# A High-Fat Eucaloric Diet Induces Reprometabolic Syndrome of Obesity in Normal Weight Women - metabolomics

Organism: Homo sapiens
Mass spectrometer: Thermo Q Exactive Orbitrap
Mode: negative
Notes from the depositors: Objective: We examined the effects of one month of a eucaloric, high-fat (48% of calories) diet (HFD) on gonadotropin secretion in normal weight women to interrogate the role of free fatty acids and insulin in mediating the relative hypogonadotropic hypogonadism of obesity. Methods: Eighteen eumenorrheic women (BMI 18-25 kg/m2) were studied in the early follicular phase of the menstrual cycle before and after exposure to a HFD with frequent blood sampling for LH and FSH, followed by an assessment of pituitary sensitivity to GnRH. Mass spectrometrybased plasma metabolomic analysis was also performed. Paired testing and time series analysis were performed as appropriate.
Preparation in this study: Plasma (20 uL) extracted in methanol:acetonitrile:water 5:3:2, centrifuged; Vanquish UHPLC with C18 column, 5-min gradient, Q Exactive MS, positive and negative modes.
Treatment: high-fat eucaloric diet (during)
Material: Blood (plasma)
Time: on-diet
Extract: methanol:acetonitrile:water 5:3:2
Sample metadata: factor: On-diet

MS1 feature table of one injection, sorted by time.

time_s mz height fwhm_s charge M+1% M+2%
42 143.915 2.6e5 5 - - -
42 381.978 2.3e5 10 1 14 -
42 321.966 1.8e5 5 - - -
42 153.016 1.2e5 5 - - -
42 323.963 5.6e4 5 - - -
42 118.898 5.6e4 8 - - -
42 154.927 5.0e4 5 - - -
42 142.995 4.6e4 4 - - -
42 152.886 4.5e4 7 - - -
42 128.971 3.4e4 2 - - -
42 178.972 3.3e4 7 - - -
42 630.992 3.2e4 3 - - -
42 118.968 3.1e4 2 - - -
42 135.055 3.0e4 6 - - -
42 155.058 2.5e4 5 - - -
42 294.994 2.5e4 3 - - -
42 285.973 2.3e4 4 - - -
42 379.983 1.9e4 5 - - -
42 110.992 1.9e4 4 - - -
42 130.943 3.3e5 4 - - -
42 85.039 2.0e5 10 - - -
42 160.935 1.0e5 5 - - -
42 98.965 7.4e4 6 - - -
42 92.927 7.0e4 5 - - -
42 121.030 6.2e4 4 - - -
42 105.044 5.6e4 6 - - -
42 131.943 3.7e4 3 - - -
42 99.055 3.4e4 7 - - -
42 138.986 3.0e4 5 - - -
42 79.029 2.9e4 12 - - -
42 115.006 2.8e4 10 - - -
42 174.076 2.6e4 7 - - -
42 93.000 2.5e4 5 - - -
42 132.945 2.3e4 5 - - -
42 383.957 2.2e4 4 - - -
42 108.995 4.3e5 5 - - -
42 96.976 1.1e5 5 - - -
42 115.002 3.2e4 6 - - -
42 122.024 3.1e4 13 - - -
42 92.973 2.5e4 6 - - -
42 109.994 2.3e4 4 - - -
42 185.118 2.2e4 3 - - -
42 183.077 2.0e4 6 - - -
42 108.044 1.8e4 8 - - -
43 325.982 4.4e4 6 - - -
43 342.998 2.7e4 7 - - -
43 144.974 2.0e4 8 - - -
43 367.993 1.9e4 3 - - -
43 94.040 1.7e4 8 - - -
43 383.988 2.9e4 6 - - -
43 212.020 5.4e4 5 - - -
43 185.154 2.1e4 9 - - -
43 443.920 2.0e4 6 - - -
43 404.968 1.5e4 4 - - -
44 176.043 1.2e5 7 - - -
44 150.889 1.2e5 9 - - -
44 403.926 6.8e4 8 1 24 -
44 148.988 6.4e4 5 - - -
44 186.973 4.5e4 6 - - -
44 174.886 4.4e4 28 - - -
44 129.066 3.5e4 9 - - -
44 196.894 3.5e4 17 - - -
44 198.954 3.3e4 6 - - -
44 118.950 3.1e4 4 - - -
44 316.890 2.9e4 7 - - -
44 461.965 2.5e4 15 - - -
44 153.066 2.5e4 7 - - -
44 96.055 2.1e4 10 - - -
44 401.954 2.1e4 5 - - -
44 88.976 1.7e4 5 - - -
44 351.013 1.5e4 5 - - -
44 74.960 5.4e4 9 - - -
44 118.941 3.1e4 44 - - -
44 210.921 2.5e4 41 - - -
44 222.976 2.0e4 6 - - -
44 152.970 1.9e4 5 - - -
44 184.072 1.6e4 5 - - -
45 76.969 2.9e5 44 - - -
45 100.984 1.3e5 9 - - -
45 160.061 5.5e4 10 - - -
45 108.055 2.2e4 6 - - -
45 117.003 1.8e4 9 - - -
45 126.066 1.7e4 5 - - -
45 194.981 1.6e4 7 - - -
45 132.922 2.6e5 16 - - -
45 174.946 1.3e5 24 - - -
45 116.923 4.4e4 8 - - -
45 168.910 2.9e4 10 - - -
45 403.960 2.9e4 7 - - -
45 116.920 2.7e4 9 - - -
45 142.061 2.0e4 16 - - -
45 214.939 1.7e4 38 - - -
45 196.902 3.9e4 40 - - -
45 187.010 2.5e4 9 - - -
45 196.910 1.5e4 12 - - -
47 95.979 2.4e5 44 - - -
47 195.905 2.0e5 20 - - -
47 217.854 6.2e4 25 - - -
47 156.004 3.8e4 45 - - -
47 200.858 2.9e4 17 - - -
47 210.901 2.2e4 13 - - -
47 132.953 1.9e4 32 - - -
47 127.977 1.7e4 34 - - -
47 187.072 1.6e4 11 - - -
47 145.086 1.5e4 37 - - -
48 276.055 2.0e4 7 - - -
49 168.077 4.2e5 12 1 8 12
49 192.911 7.6e4 16 - - -
49 226.075 6.8e4 5 - - -
49 130.081 4.0e4 4 - - -
49 133.922 3.1e4 11 - - -
49 130.082 2.6e4 4 - - -
49 236.870 2.3e4 42 - - -
49 131.083 2.1e4 3 - - -
49 208.070 1.7e4 9 - - -
49 283.083 1.7e4 4 - - -
49 163.039 1.7e4 5 - - -
51 130.956 4.6e4 37 - - -
53 248.057 1.9e4 6 - - -
53 100.925 1.6e4 21 - - -
54 136.898 1.6e4 23 - - -
55 212.002 2.8e5 8 1 8 4
55 118.931 8.6e4 42 - - -
55 66.008 2.7e4 7 - - -
55 90.008 2.9e4 34 - - -
55 214.859 2.6e4 19 - - -
55 80.000 2.1e4 8 - - -
55 294.831 8.6e4 18 1 30 -
55 240.871 5.6e4 42 - - -
55 256.847 3.3e4 17 - - -
55 242.873 2.3e4 40 - - -
55 130.065 1.9e4 7 - - -
55 131.035 1.6e4 8 - - -
56 216.854 2.2e5 38 - - -
56 174.055 5.1e4 6 - - -
56 196.885 3.2e4 40 - - -
56 222.955 1.5e4 37 - - -
56 220.960 3.8e4 32 - - -
56 234.872 3.3e4 42 - - -
58 202.051 2.4e4 4 - - -
59 100.998 1.9e5 4 - - -
59 153.018 3.4e4 6 - - -
59 99.990 3.1e4 4 - - -
61 161.011 1.7e4 38 - - -
62 203.002 2.0e5 5 1 9 5
62 116.923 6.5e4 10 - - -
62 168.989 1.9e4 4 - - -
62 159.102 1.6e4 16 - - -
63 186.997 2.1e4 6 - - -
63 87.027 1.9e4 42 - - -
64 100.998 2.1e5 4 - - -
64 94.003 3.2e4 39 - - -
65 165.041 3.8e4 16 - - -
65 116.024 3.0e4 42 - - -
65 230.916 1.9e4 28 - - -
65 83.026 1.8e4 5 - - -
65 157.051 1.6e4 31 - - -
65 162.030 1.6e4 40 - - -
65 127.014 4.8e4 37 - - -
65 144.922 3.5e4 38 - - -
65 122.974 3.0e4 9 - - -
65 114.030 3.0e4 36 - - -
65 107.035 2.7e4 30 - - -
66 145.051 3.6e4 21 - - -
66 109.003 2.7e4 36 - - -
66 140.034 2.0e4 41 - - -
66 171.040 1.9e4 39 - - -
66 167.046 1.8e4 34 - - -
66 205.073 1.6e4 25 - - -
66 137.054 1.6e4 33 - - -
66 204.063 3.6e4 11 - - -
66 282.042 1.6e4 10 - - -
67 232.979 7.8e4 40 - - -
67 112.003 4.1e4 37 - - -
67 155.946 2.8e4 37 - - -
67 186.998 2.7e4 6 - - -
67 157.005 2.6e4 25 - - -
67 113.071 2.3e4 17 - - -
67 122.035 2.3e5 32 1 7 -
67 174.954 1.6e5 41 - - -
67 156.000 9.3e4 46 - - -
67 232.925 7.7e4 36 - - -
67 93.008 6.5e4 34 - - -
67 135.019 4.6e4 35 - - -
67 238.870 4.0e4 44 - - -
67 232.059 3.7e4 12 - - -
67 112.998 3.3e4 36 - - -
67 310.903 3.3e4 26 - - -
67 139.014 2.7e4 36 - - -
67 136.014 2.1e4 37 - - -
67 121.051 2.1e4 25 - - -
67 92.032 1.8e4 31 - - -
67 246.075 1.8e4 12 - - -
67 144.040 1.7e4 34 - - -
67 118.950 1.5e4 7 - - -
68 141.029 6.5e4 40 - - -
68 153.030 3.6e4 37 - - -
68 104.024 3.5e4 34 - - -
68 186.998 3.0e4 6 - - -
68 107.043 2.8e4 31 - - -
68 271.941 2.8e4 40 - - -
68 160.051 2.3e4 33 - - -
68 112.014 2.2e4 39 - - -
68 149.035 2.0e4 36 - - -
68 154.025 1.9e4 17 - - -
68 123.030 1.7e4 27 - - -
68 177.041 1.6e4 12 - - -
68 131.035 2.1e4 13 - - -
70 147.044 3.4e4 12 - - -
70 214.072 2.1e4 12 - - -
70 180.041 2.0e4 20 - - -
70 116.938 1.7e4 13 - - -
70 260.060 3.0e4 12 - - -
70 142.982 2.8e4 16 - - -
70 345.001 2.1e4 12 - - -
70 110.974 2.1e4 20 - - -
71 116.924 4.9e4 5 - - -
71 190.006 1.8e4 15 - - -
73 94.976 2.9e4 9 - - -
73 118.013 2.5e4 34 - - -
73 207.077 2.3e4 10 - - -
73 194.057 2.2e4 45 - - -
73 218.997 2.0e4 15 - - -
73 185.154 1.5e4 26 - - -
73 189.010 4.5e4 12 - - -
73 106.013 2.5e4 26 - - -
73 99.027 2.4e4 44 - - -
73 84.021 2.2e4 31 - - -
73 226.999 2.2e4 15 - - -
73 160.938 2.1e4 30 - - -
73 145.024 1.7e4 36 - - -
73 247.886 1.6e4 28 - - -
73 159.040 2.5e4 34 - - -
73 131.035 1.6e4 3 - - -
74 237.007 6.5e4 8 - - -
74 221.958 3.3e4 42 - - -
74 221.012 2.2e4 8 - - -
74 85.003 3.9e5 40 - - -
74 118.926 2.7e5 36 - - -
74 173.957 2.0e5 39 - - -
74 107.049 1.0e5 12 - - -
74 90.018 9.5e4 34 - - -
74 158.938 7.4e4 34 - - -
74 79.956 4.6e4 15 - - -
74 73.015 4.5e4 47 - - -
74 237.871 3.9e4 43 - - -
74 188.006 3.8e4 13 - - -
74 156.040 3.3e4 26 - - -
74 234.920 3.3e4 30 - - -
74 141.985 3.2e4 39 - - -
74 177.967 2.9e4 41 - - -
74 69.016 2.6e4 29 - - -
74 244.029 2.6e4 12 - - -
74 161.913 2.3e4 31 - - -
74 167.057 1.9e4 34 - - -
74 196.905 1.9e4 34 - - -
74 157.025 1.8e4 34 - - -
74 207.942 1.7e4 34 - - -
74 139.039 1.5e4 10 - - -
75 257.925 5.3e4 35 - - -
75 243.909 3.8e4 32 - - -
75 142.025 2.6e4 38 - - -
75 211.919 2.5e4 12 - - -
75 126.904 1.6e4 44 - - -
75 293.892 1.6e4 25 - - -
77 130.013 2.3e4 37 - - -
77 208.934 2.2e4 38 - - -
77 136.936 1.9e4 38 - - -
78 80.000 1.7e4 13 - - -
78 292.892 1.7e4 33 - - -
78 116.924 6.0e4 11 - - -
78 149.060 3.5e4 10 - - -
78 174.961 3.0e4 41 - - -
78 275.881 2.0e4 15 - - -
78 131.035 1.7e4 6 - - -
78 215.914 1.5e4 15 - - -
79 88.003 8.2e4 39 - - -
79 115.014 6.7e4 37 - - -
79 97.003 4.8e4 41 - - -
79 104.017 1.9e4 21 - - -
79 233.924 1.6e4 17 - - -
80 96.983 3.7e4 44 - - -
80 113.071 2.3e4 13 - - -
80 154.946 2.5e5 40 - - -
80 118.926 2.5e5 7 - - -
80 124.014 4.6e4 34 - - -
80 169.908 3.5e4 24 - - -
80 197.903 2.5e4 24 - - -
80 156.943 2.1e4 21 - - -
80 83.026 1.9e4 7 - - -
81 94.982 3.1e4 5 - - -
83 194.939 1.4e5 25 - - -
83 272.884 8.9e4 15 - - -
83 254.907 2.4e4 17 - - -
83 314.928 2.1e4 13 - - -
83 219.077 1.9e4 10 - - -
83 273.883 1.9e4 8 - - -
83 234.898 1.9e4 6 - - -
83 200.910 1.8e4 16 - - -
83 195.939 1.6e4 26 - - -
84 156.920 1.1e5 16 - - -
84 178.962 5.5e4 9 - - -
84 154.935 2.4e4 7 - - -
84 136.969 1.8e4 4 - - -
84 156.954 1.8e5 3 - - -
84 100.984 1.6e5 4 - - -
84 188.939 1.2e5 3 - - -
84 178.902 9.1e4 4 - - -
84 254.961 7.6e4 15 - - -
84 138.909 7.4e4 26 - - -
84 152.938 6.7e4 43 - - -
84 200.944 6.5e4 4 - - -
84 122.966 5.9e4 3 - - -
84 166.957 5.3e4 2 - - -
84 180.925 3.8e4 3 - - -
84 164.977 3.3e4 3 - - -
84 234.933 3.0e4 3 - - -
84 174.920 2.8e4 3 - - -
84 94.983 1.9e4 5 - - -
84 162.959 2.5e5 3 - - -
84 228.932 1.3e5 3 - - -
84 240.945 1.1e5 5 - - -
84 204.970 1.0e5 3 - - -
84 150.961 5.2e4 4 - - -
84 294.904 4.4e4 3 - - -
84 164.964 4.0e4 3 - - -
84 222.927 3.9e4 3 - - -
84 182.988 3.8e4 5 - - -
84 244.875 3.8e4 3 - - -
84 270.943 3.8e4 3 - - -
84 262.928 3.7e4 3 - - -
84 276.943 2.4e4 5 - - -
84 272.922 2.2e4 2 - - -
84 268.925 2.2e4 2 - - -
84 118.950 1.6e4 8 - - -
84 115.001 1.6e4 6 - - -
85 190.954 3.4e5 3 - - -
85 184.949 2.5e5 3 - - -
85 256.927 1.2e5 3 - - -
85 206.898 1.0e5 3 - - -
85 198.965 8.7e4 4 - - -
85 230.955 8.5e4 3 - - -
85 168.972 5.4e4 3 - - -
85 296.920 5.1e4 2 - - -
85 163.967 4.7e4 5 - - -
85 144.974 4.2e4 3 - - -
85 208.921 3.9e4 3 - - -
85 220.913 3.2e4 5 - - -
85 224.942 2.9e4 2 - - -
85 104.953 2.9e4 5 - - -
85 246.890 2.7e4 3 - - -
85 230.948 2.6e4 2 - - -
85 322.949 2.6e4 3 - - -
85 310.936 2.1e4 2 - - -
85 164.956 1.9e4 6 - - -
85 308.933 1.9e4 3 - - -
85 206.949 1.7e4 2 - - -
85 400.870 1.7e4 2 - - -
85 178.980 1.6e4 6 - - -
85 258.943 2.0e5 3 - - -
85 324.915 9.1e4 2 - - -
85 244.971 8.9e4 4 - - -
85 252.938 3.6e4 3 - - -
85 364.907 2.4e4 2 - - -
85 177.983 2.2e4 5 - - -
85 124.982 1.6e4 3 - - -
86 286.938 2.5e5 3 1 5 -
86 232.965 2.4e5 4 - - -
86 326.930 1.2e5 3 - - -
86 272.959 6.4e4 4 - - -
86 392.902 4.6e4 2 - - -
86 330.915 2.9e4 3 - - -
86 338.930 2.7e4 3 - - -
86 266.953 2.6e4 4 - - -
86 288.901 2.5e4 4 - - -
86 276.909 1.8e4 2 - - -
86 398.903 1.7e4 3 - - -
86 152.977 3.3e5 4 - - -
86 302.969 2.3e5 4 1 7 -
86 234.981 2.1e5 5 - - -
86 300.953 2.0e5 4 - - -
86 220.965 1.8e5 4 - - -
86 288.953 1.8e5 4 - - -
86 354.925 1.7e5 3 - - -
86 128.979 8.7e4 5 - - -
86 102.955 8.5e4 5 - - -
86 218.963 7.9e4 4 - - -
86 340.946 6.9e4 4 - - -
86 422.913 6.8e4 3 - - -
86 356.941 6.7e4 3 - - -
86 394.918 6.7e4 3 - - -
86 184.915 6.4e4 5 - - -
86 408.933 4.5e4 3 - - -
86 490.900 4.4e4 3 - - -
86 476.921 4.3e4 3 - - -
86 462.906 4.2e4 3 - - -
86 274.886 3.4e4 3 - - -
86 460.890 2.8e4 2 - - -
86 424.929 2.5e4 2 - - -
86 312.959 2.1e4 7 - - -
